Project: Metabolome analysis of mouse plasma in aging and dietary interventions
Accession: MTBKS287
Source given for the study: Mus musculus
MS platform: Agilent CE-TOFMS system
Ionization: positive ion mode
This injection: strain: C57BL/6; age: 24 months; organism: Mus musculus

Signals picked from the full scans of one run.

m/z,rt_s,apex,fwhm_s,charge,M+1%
385.291,1602,2.8e3,120,-,-
297.246,1602,2.5e3,6,-,-
67.541,1602,2.2e3,5,-,-
66.663,1604,4.3e3,5,-,-
68.023,1604,4.0e3,6,-,-
107.069,1604,3.7e3,17,-,-
97.216,1604,2.4e3,7,-,-
164.985,1605,2.2e3,17,-,-
153.035,1606,6.9e3,7,-,-
66.531,1606,5.2e3,8,-,-
64.979,1606,2.7e3,9,-,-
83.149,1606,2.6e3,9,-,-
66.747,1607,4.1e3,11,-,-
297.239,1608,2.7e3,17,-,-
165.063,1608,6.8e3,131,-,-
165.014,1608,2.6e3,17,-,-
67.295,1609,2.7e3,5,-,-
267.229,1609,2.4e3,9,-,-
66.969,1610,3.4e3,5,-,-
425.213,1612,6.9e3,22,-,-
64.019,1613,2.8e3,11,-,-
66.249,1614,7.8e3,7,-,-
162.991,1614,5.1e3,33,-,-
97.202,1614,2.3e3,7,-,-
153.035,1614,7.1e3,5,-,-
84.962,1614,3.1e3,7,-,-
66.408,1615,6.0e3,5,-,-
66.851,1615,3.6e3,7,-,-
93.053,1615,3.5e3,8,-,-
267.234,1616,2.2e3,50,-,-
197.229,1616,2.2e3,17,-,-
67.385,1617,2.4e3,5,-,-
69.000,1618,5.3e3,9,-,-
64.947,1618,2.3e3,5,-,-
67.162,1619,3.4e3,4,-,-
297.239,1619,2.8e3,13,-,-
84.959,1619,2.2e3,4,-,-
162.995,1620,3.4e3,5,-,-
66.253,1620,7.7e3,4,-,-
425.220,1620,6.5e3,9,-,-
51.106,1620,2.5e3,19,-,-
66.766,1622,3.8e3,9,-,-
182.038,1623,2.8e3,7,-,-
429.319,1623,2.3e3,216,-,-
93.050,1624,3.7e3,4,-,-
66.653,1624,4.5e3,5,-,-
107.073,1624,3.7e3,10,-,-
64.018,1624,3.1e3,77,-,-
97.211,1624,2.4e3,7,-,-
84.077,1624,2.3e3,41,-,-
153.035,1625,6.9e3,9,-,-
101.009,1625,2.3e3,37,-,-
66.446,1626,5.6e3,6,-,-
66.832,1626,3.7e3,5,-,-
425.213,1626,6.2e3,10,-,-
267.228,1626,2.5e3,11,-,-
66.757,1628,4.0e3,7,-,-
67.026,1628,3.1e3,8,-,-
87.081,1628,2.7e3,26,-,-
116.986,1631,4.7e3,4,-,-
165.015,1632,2.8e3,20,-,-
164.984,1632,2.2e3,20,-,-
107.069,1632,3.6e3,6,-,-
311.260,1633,4.4e3,4,-,-
66.253,1635,7.5e3,6,-,-
153.035,1635,7.3e3,15,-,-
116.996,1636,5.0e3,5,-,-
64.960,1636,2.4e3,5,-,-
64.849,1636,2.2e3,7,-,-
97.216,1637,2.3e3,5,-,-
66.512,1638,5.1e3,7,-,-
68.022,1638,4.3e3,23,-,-
93.050,1638,3.3e3,7,-,-
67.351,1638,2.4e3,5,-,-
197.229,1639,2.2e3,9,-,-
66.024,1640,8.7e3,7,-,-
116.986,1640,4.7e3,4,-,-
67.257,1640,2.7e3,6,-,-
67.569,1640,2.2e3,5,-,-
129.033,1640,7.6e3,39,-,-
66.865,1640,3.6e3,6,-,-
425.213,1641,6.5e3,5,-,-
51.106,1641,2.4e3,63,-,-
297.245,1643,2.6e3,19,-,-
137.032,1643,2.3e3,42,-,-
162.995,1644,4.6e3,4,-,-
64.961,1645,2.6e3,6,-,-
116.986,1647,4.3e3,4,-,-
117.009,1648,2.8e3,4,-,-
66.540,1649,4.9e3,5,-,-
129.029,1650,6.7e3,5,-,-
68.017,1650,3.9e3,9,-,-
66.029,1652,8.8e3,6,-,-
66.578,1652,4.7e3,5,-,-
153.031,1654,7.1e3,11,-,-
66.371,1655,6.4e3,9,-,-
69.000,1656,5.0e3,8,-,-
425.220,1657,6.9e3,47,-,-
129.033,1657,6.9e3,15,-,-
67.361,1658,2.5e3,3,-,-
153.035,1658,7.0e3,3,-,-
67.181,1658,3.2e3,7,-,-
97.171,1659,5.9e3,106,-,-
97.203,1659,3.5e3,15,-,-
83.149,1659,3.0e3,19,-,-
66.691,1660,4.3e3,11,-,-
66.973,1662,3.2e3,6,-,-
97.231,1662,2.2e3,4,-,-
311.254,1662,5.1e3,273,-,-
251.073,1663,3.2e3,1621,-,-
66.832,1664,3.6e3,7,-,-
267.234,1664,2.2e3,12,-,-
135.024,1664,3.4e3,9,-,-
116.996,1665,5.4e3,12,-,-
162.995,1665,4.0e3,13,-,-
107.072,1665,3.4e3,7,-,-
182.033,1665,3.4e3,53,-,-
97.203,1665,2.3e3,6,-,-
68.071,1666,2.5e3,6,-,-
101.009,1666,2.3e3,37,-,-
165.015,1666,2.7e3,10,-,-
66.738,1668,4.0e3,6,-,-
182.038,1670,2.9e3,5,-,-
297.245,1670,2.8e3,9,-,-
107.069,1672,3.8e3,19,-,-
66.399,1672,6.1e3,6,-,-
66.884,1672,3.5e3,5,-,-
197.229,1672,2.3e3,41,-,-
87.081,1673,2.6e3,30,-,-
84.077,1674,2.3e3,44,-,-
67.465,1674,2.2e3,5,-,-
93.053,1674,3.5e3,7,-,-
137.032,1676,2.3e3,16,-,-
66.230,1678,8.3e3,11,-,-
153.031,1678,7.6e3,11,-,-
267.228,1678,2.6e3,14,-,-
129.033,1680,7.2e3,27,-,-
68.022,1681,4.2e3,37,-,-
66.818,1682,3.8e3,6,-,-
67.021,1682,3.2e3,7,-,-
67.441,1682,2.2e3,6,-,-
122.059,1683,2.8e3,87,-,-
116.996,1684,5.3e3,13,-,-
135.024,1684,3.7e3,7,-,-
153.035,1685,8.0e3,12,-,-
162.991,1685,5.1e3,29,-,-
84.962,1685,3.1e3,55,-,-
162.995,1686,3.7e3,10,-,-
64.980,1686,2.7e3,7,-,-
64.932,1687,2.2e3,7,-,-
68.997,1689,5.7e3,72,-,-
197.229,1689,2.4e3,3,-,-
67.588,1690,2.2e3,6,-,-
107.072,1690,3.3e3,6,-,-
66.230,1692,8.3e3,12,-,-
297.245,1692,2.8e3,23,-,-
66.446,1692,5.6e3,7,-,-
97.203,1692,2.4e3,3,-,-
153.031,1694,7.3e3,20,-,-
66.653,1696,4.2e3,5,-,-
93.053,1696,3.5e3,14,-,-
66.926,1696,3.2e3,5,-,-
66.531,1696,4.9e3,5,-,-
93.050,1696,3.3e3,5,-,-
165.015,1696,2.4e3,23,-,-
83.149,1697,2.7e3,45,-,-
66.908,1698,3.2e3,8,-,-
64.016,1698,3.2e3,9,-,-
197.224,1699,2.3e3,9,-,-
66.705,1701,4.1e3,5,-,-
107.073,1701,3.5e3,8,-,-
101.009,1702,2.6e3,65,-,-
203.078,1702,2.6e3,16,-,-
67.536,1704,2.1e3,7,-,-
67.002,1704,2.9e3,3,-,-
385.298,1704,2.2e3,12,-,-
67.026,1706,3.3e3,5,-,-
267.234,1706,2.2e3,8,-,-
107.069,1706,3.7e3,9,-,-
67.489,1706,2.4e3,5,-,-
129.033,1708,6.6e3,5,-,-
68.997,1708,5.6e3,24,-,-
84.073,1708,2.1e3,15,-,-
66.493,1708,5.2e3,8,-,-
153.035,1709,7.3e3,20,-,-
162.990,1710,4.7e3,7,-,-
111.991,1710,2.4e3,10,-,-
122.058,1710,2.2e3,40,-,-
129.029,1711,7.1e3,24,-,-
165.007,1711,2.8e3,5,-,-
66.926,1712,3.3e3,5,-,-
67.446,1712,2.2e3,6,-,-
68.019,1713,3.9e3,8,-,-
93.051,1713,3.6e3,47,-,-
165.015,1714,2.6e3,39,-,-
51.106,1716,2.3e3,61,-,-
153.031,1717,7.6e3,14,-,-
107.073,1718,3.4e3,21,-,-
267.235,1718,2.2e3,19,-,-
67.205,1719,3.1e3,7,-,-
425.213,1720,6.6e3,19,-,-
97.171,1720,6.2e3,41,-,-
153.035,1720,7.1e3,8,-,-
182.033,1722,4.0e3,46,-,-
68.019,1722,4.0e3,9,-,-
67.351,1722,2.4e3,9,-,-
297.239,1723,2.9e3,17,-,-
66.559,1724,4.7e3,6,-,-
162.995,1724,4.0e3,16,-,-
116.996,1725,4.9e3,7,-,-
66.611,1725,4.5e3,6,-,-
64.016,1725,3.0e3,17,-,-
67.474,1725,2.3e3,5,-,-
66.489,1726,5.3e3,5,-,-
83.149,1726,2.5e3,14,-,-
66.714,1727,4.0e3,6,-,-
385.298,1727,2.3e3,7,-,-
64.933,1727,2.2e3,5,-,-
64.020,1728,2.7e3,10,-,-
67.541,1728,2.3e3,7,-,-
69.000,1729,5.1e3,8,-,-
67.021,1729,3.0e3,6,-,-
116.991,1730,5.3e3,5,-,-
66.700,1732,4.2e3,11,-,-
107.069,1732,3.2e3,5,-,-
87.084,1732,2.4e3,7,-,-
129.029,1732,7.3e3,7,-,-
67.219,1732,3.0e3,7,-,-
161.059,1736,3.2e3,399,-,-
385.291,1736,2.5e3,29,-,-
197.224,1736,2.3e3,10,-,-
66.230,1736,8.3e3,15,-,-
68.997,1737,5.7e3,62,-,-
75.081,1738,6.2e3,561,-,-
162.995,1738,4.1e3,11,-,-
165.063,1739,6.6e3,26,-,-
162.990,1739,4.5e3,16,-,-
413.323,1739,4.0e3,597,-,-
135.028,1739,3.8e3,75,-,-
297.239,1739,2.8e3,19,-,-
153.031,1740,7.3e3,18,-,-
267.228,1740,2.6e3,5,-,-
164.985,1740,2.5e3,39,-,-
64.017,1742,3.1e3,31,-,-
83.149,1742,2.6e3,33,-,-
66.545,1744,5.0e3,5,-,-
66.672,1744,4.3e3,9,-,-
68.076,1744,2.8e3,9,-,-
183.216,1744,2.2e3,6,-,-
66.813,1745,3.4e3,7,-,-
67.512,1745,2.2e3,9,-,-
66.314,1746,6.7e3,5,-,-
107.069,1746,4.0e3,23,-,-
385.298,1746,2.3e3,11,-,-
66.474,1747,5.4e3,5,-,-
68.021,1747,4.1e3,5,-,-
87.081,1747,2.6e3,11,-,-
122.059,1748,2.5e3,34,-,-
97.203,1750,2.5e3,7,-,-
68.016,1751,3.9e3,10,-,-
135.024,1752,3.6e3,14,-,-
116.996,1752,5.4e3,6,-,-
107.072,1752,3.4e3,8,-,-
67.238,1753,2.7e3,6,-,-
66.259,1754,7.9e3,3,-,-
66.936,1754,3.2e3,8,-,-
68.076,1754,2.5e3,4,-,-
66.794,1754,3.7e3,3,-,-
93.050,1755,3.9e3,24,-,-
67.219,1756,2.9e3,7,-,-
84.077,1756,2.2e3,39,-,-
153.031,1756,7.2e3,11,-,-
67.494,1756,2.3e3,5,-,-
64.839,1756,2.2e3,7,-,-
87.081,1757,2.6e3,8,-,-
116.991,1758,6.9e3,3,-,-
162.991,1758,4.6e3,13,-,-
84.961,1758,3.4e3,27,-,-
165.008,1758,3.0e3,8,-,-
267.228,1758,2.3e3,14,-,-
153.035,1758,7.2e3,8,-,-
165.063,1758,7.0e3,16,-,-
66.870,1760,3.4e3,8,-,-
297.239,1760,2.8e3,4,-,-
165.015,1761,2.7e3,27,-,-
267.235,1761,2.3e3,7,-,-
425.213,1763,6.4e3,13,-,-
197.229,1763,2.3e3,30,-,-
87.080,1764,2.7e3,36,-,-
66.903,1765,3.4e3,8,-,-
67.219,1765,2.9e3,6,-,-
64.980,1765,2.7e3,11,-,-
64.961,1766,2.4e3,7,-,-
129.029,1766,7.1e3,9,-,-
68.020,1766,4.0e3,18,-,-
64.877,1766,2.2e3,5,-,-
135.028,1768,3.3e3,14,-,-
84.961,1768,2.8e3,25,-,-
101.009,1768,2.5e3,57,-,-
153.031,1769,7.1e3,11,-,-
116.996,1769,5.2e3,9,-,-
66.634,1769,4.3e3,8,-,-
93.050,1769,3.4e3,5,-,-
425.219,1770,6.6e3,5,-,-
137.032,1770,2.2e3,54,-,-
67.176,1771,3.4e3,6,-,-
107.073,1771,3.3e3,11,-,-
64.016,1771,2.4e3,5,-,-
67.456,1772,2.2e3,7,-,-
93.053,1772,3.2e3,5,-,-
129.033,1774,6.9e3,12,-,-
69.000,1774,5.3e3,7,-,-
162.996,1776,3.6e3,5,-,-
116.996,1779,5.1e3,5,-,-
64.016,1779,2.8e3,16,-,-
135.024,1780,3.4e3,4,-,-
162.991,1781,4.2e3,14,-,-
68.020,1782,4.0e3,6,-,-
67.026,1782,3.3e3,16,-,-
297.239,1782,2.9e3,24,-,-
68.076,1783,2.6e3,9,-,-
129.029,1784,8.1e3,13,-,-
93.049,1784,3.7e3,28,-,-
107.069,1784,4.4e3,8,-,-
68.020,1784,4.2e3,20,-,-
67.361,1784,2.6e3,15,-,-
183.211,1785,2.5e3,385,-,-
267.234,1785,2.2e3,12,-,-
297.245,1788,2.6e3,5,-,-
153.031,1789,7.1e3,9,-,-
182.038,1789,3.0e3,7,-,-
93.053,1789,2.9e3,7,-,-
267.228,1789,2.4e3,10,-,-
377.330,1790,3.2e3,254,-,-
64.019,1790,2.7e3,11,-,-
197.229,1790,2.3e3,42,-,-
162.995,1792,3.1e3,3,-,-
64.877,1792,2.1e3,7,-,-
107.072,1793,4.0e3,9,-,-
203.078,1793,2.9e3,165,-,-
66.343,1794,6.2e3,5,-,-
135.028,1794,3.3e3,11,-,-
107.069,1794,3.2e3,7,-,-
64.849,1794,2.3e3,10,-,-
69.000,1794,5.3e3,13,-,-
67.304,1794,2.8e3,7,-,-
84.963,1794,2.6e3,13,-,-
66.314,1795,6.9e3,5,-,-
66.024,1796,8.8e3,17,-,-
116.996,1796,5.0e3,6,-,-
87.084,1796,2.3e3,3,-,-
297.245,1797,2.8e3,5,-,-
97.172,1798,5.2e3,125,-,-
97.212,1798,3.3e3,11,-,-
67.266,1798,2.9e3,3,-,-
83.149,1798,2.7e3,18,-,-
122.059,1798,2.3e3,24,-,-
66.230,1799,8.2e3,10,-,-
297.239,1799,2.7e3,5,-,-
267.234,1800,2.3e3,5,-,-
385.298,1800,2.3e3,7,-,-
162.991,1801,4.6e3,54,-,-
182.033,1801,3.5e3,164,-,-
165.015,1802,2.6e3,13,-,-
164.984,1802,2.4e3,13,-,-
129.033,1804,7.1e3,14,-,-
66.493,1804,5.2e3,5,-,-
116.991,1806,5.6e3,9,-,-
84.962,1806,2.5e3,4,-,-
68.068,1807,2.4e3,7,-,-
64.980,1808,2.9e3,3,-,-
153.031,1808,7.4e3,19,-,-
66.568,1808,4.7e3,6,-,-
135.024,1808,4.1e3,23,-,-
93.050,1808,3.7e3,17,-,-
297.239,1808,2.5e3,5,-,-
87.081,1809,2.7e3,24,-,-
66.978,1810,3.2e3,8,-,-
67.238,1811,3.0e3,6,-,-
66.230,1813,8.0e3,4,-,-
425.213,1813,6.5e3,23,-,-
116.986,1813,5.3e3,6,-,-
165.015,1813,3.2e3,93,-,-
164.985,1813,2.6e3,93,-,-
165.058,1814,6.8e3,9,-,-
67.026,1814,3.3e3,9,-,-
67.612,1814,2.2e3,11,-,-
429.320,1815,2.3e3,131,1,30
297.239,1816,2.8e3,6,-,-
107.072,1818,3.6e3,4,-,-
84.077,1820,2.3e3,16,-,-
67.332,1820,2.6e3,9,-,-
67.398,1821,2.5e3,8,-,-
197.229,1821,2.4e3,68,-,-
66.029,1822,8.7e3,9,-,-
129.029,1822,7.6e3,22,-,-
67.162,1822,3.5e3,7,-,-
153.035,1822,7.1e3,8,-,-
125.039,1823,3.3e3,1474,-,-
101.009,1823,2.3e3,29,-,-
